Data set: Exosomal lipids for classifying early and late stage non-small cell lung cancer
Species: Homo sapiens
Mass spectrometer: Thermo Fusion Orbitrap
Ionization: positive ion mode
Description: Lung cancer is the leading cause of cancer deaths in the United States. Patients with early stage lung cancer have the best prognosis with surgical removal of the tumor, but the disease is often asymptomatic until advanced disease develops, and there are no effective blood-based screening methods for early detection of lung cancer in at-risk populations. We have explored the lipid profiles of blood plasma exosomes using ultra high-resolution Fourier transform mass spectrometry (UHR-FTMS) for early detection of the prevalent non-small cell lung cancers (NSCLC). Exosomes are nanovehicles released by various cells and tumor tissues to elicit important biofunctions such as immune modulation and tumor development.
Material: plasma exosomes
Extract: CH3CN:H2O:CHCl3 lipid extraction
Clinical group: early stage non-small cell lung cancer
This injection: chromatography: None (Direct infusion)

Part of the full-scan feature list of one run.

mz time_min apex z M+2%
338.194 1.42 2.4e5 - -
294.240 1.42 2.3e5 - -
634.365 1.42 2.3e5 - -
876.589 1.42 2.0e5 - -
445.120 1.51 3.5e5 - -
566.463 1.51 2.4e5 - -
548.301 1.51 2.2e5 - -
388.128 1.51 2.2e5 - -
202.078 1.60 5.2e6 1 -
408.308 1.60 4.8e5 - -
421.259 1.60 4.2e5 - -
598.444 1.60 3.3e5 - -
372.101 1.60 3.3e5 - -
278.186 1.60 2.9e5 - -
529.399 1.60 2.5e5 - -
461.257 1.60 1.9e5 - -
636.307 1.60 1.6e5 - -
553.459 1.69 2.1e6 1 -
685.436 1.69 1.7e6 - -
503.325 1.69 1.1e6 - -
475.415 1.69 1.1e6 - -
360.324 1.69 9.7e5 - -
702.622 1.69 9.4e5 - -
433.241 1.69 9.0e5 - -
758.569 1.69 6.5e5 - -
290.296 1.69 5.5e5 - -
723.588 1.69 5.3e5 1 -
588.286 1.69 5.0e5 - -
609.325 1.69 4.8e5 - -
268.263 1.69 4.7e5 - -
685.624 1.69 3.8e5 - -
723.601 1.69 3.6e5 - -
634.328 1.69 3.4e5 - -
299.162 1.69 3.0e5 - -
310.272 1.69 2.9e5 - -
563.523 1.69 2.8e5 - -
570.436 1.69 2.8e5 - -
360.347 1.69 2.7e5 - -
697.441 1.69 2.7e5 - -
849.773 1.69 2.6e5 - -
1095.688 1.69 2.6e5 - -
720.365 1.69 2.5e5 - -
313.209 1.69 2.5e5 - -
560.255 1.69 2.5e5 - -
519.320 1.69 2.4e5 - -
474.270 1.69 2.4e5 - -
742.567 1.69 2.2e5 - -
450.379 1.69 2.2e5 - -
318.218 1.69 2.1e5 - -
583.470 1.69 2.1e5 - -
419.316 1.69 2.0e5 - -
716.402 1.69 2.0e5 - -
701.410 1.69 2.0e5 - -
531.274 1.69 1.8e5 - -
680.633 1.78 2.3e5 - -
385.226 1.78 2.1e5 - -
335.223 1.78 2.1e5 - -
203.086 1.87 4.7e5 - -
1203.494 1.87 2.0e5 - -
574.271 1.96 2.3e5 - -
585.428 1.96 1.9e5 - -
872.558 2.05 1.8e5 - -
550.511 2.14 1.6e6 - -
316.285 2.14 3.6e5 - -
686.499 2.14 2.1e5 - -
503.324 2.23 9.7e5 - -
300.290 2.23 6.8e5 - -
320.279 2.23 4.2e5 - -
562.271 2.23 3.8e5 - -
546.276 2.23 3.5e5 - -
358.332 2.23 2.6e5 - -
318.218 2.23 2.2e5 - -
484.293 2.23 2.0e5 - -
272.258 2.32 1.4e6 - -
530.465 2.32 1.2e6 - -
290.296 2.32 6.2e5 - -
246.206 2.32 3.6e5 - -
616.318 2.32 2.4e5 - -
604.317 2.32 2.0e5 - -
173.448 2.41 6.4e5 - -
300.253 2.41 1.9e5 - -
333.319 2.50 7.7e5 - -
462.147 2.50 5.9e5 - -
598.343 2.50 2.8e5 - -
220.182 2.50 2.1e5 - -
660.344 2.50 2.0e5 - -
503.324 2.59 9.2e5 - -
399.246 2.59 4.9e5 - -
434.287 2.59 2.8e5 - -
371.101 2.68 1.0e6 - -
402.233 2.68 4.7e5 - -
294.206 2.68 3.8e5 - -
242.248 2.68 2.0e5 - -
514.249 2.68 1.9e5 - -
473.399 2.77 6.7e5 - -
348.311 2.77 3.4e5 - -
416.337 2.77 2.3e5 - -
372.347 2.77 2.1e5 - -
313.209 2.77 2.0e5 - -
522.437 2.77 2.0e5 - -
